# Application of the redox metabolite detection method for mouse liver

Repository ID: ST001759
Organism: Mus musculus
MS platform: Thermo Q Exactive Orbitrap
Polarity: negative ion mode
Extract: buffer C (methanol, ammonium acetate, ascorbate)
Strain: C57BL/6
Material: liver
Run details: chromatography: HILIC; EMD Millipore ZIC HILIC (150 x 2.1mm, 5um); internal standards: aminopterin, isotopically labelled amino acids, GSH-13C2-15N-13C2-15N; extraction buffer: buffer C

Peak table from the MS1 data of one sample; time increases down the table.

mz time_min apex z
206.950 4.59 7.6e4 -
188.000 4.59 3.5e4 -
133.066 4.59 2.4e4 -
259.955 4.59 2.1e4 -
167.071 4.59 2.0e4 -
170.082 4.61 2.9e4 -
96.977 4.64 1.3e5 -
145.051 4.64 9.5e4 -
236.096 4.64 2.7e4 -
327.191 4.64 2.4e4 -
173.093 4.64 2.3e4 -
94.977 4.64 2.3e4 -
307.264 4.64 2.1e4 -
293.143 4.64 2.0e4 -
163.040 4.66 2.8e4 -
93.019 4.66 2.6e4 -
80.012 4.66 2.4e4 -
139.077 4.66 2.2e4 -
168.014 4.69 6.9e4 -
249.098 4.69 5.9e4 -
251.079 4.69 4.7e4 -
213.143 4.69 2.5e4 -
173.046 4.69 2.2e4 -
182.989 4.69 2.1e4 -
112.052 4.71 7.0e4 -
179.056 4.71 2.1e4 -
327.024 4.71 2.0e4 -
410.088 4.76 8.6e4 1
93.001 4.76 3.6e4 -
112.017 4.76 3.2e4 -
190.072 4.76 3.0e4 -
201.113 4.79 2.3e4 -
162.093 4.79 2.1e4 -
196.029 4.81 1.2e5 -
425.122 4.81 6.4e4 1
130.023 4.81 5.8e4 -
115.004 4.81 4.2e4 -
394.965 4.81 3.2e4 -
178.018 4.81 3.1e4 -
93.018 4.81 2.5e4 -
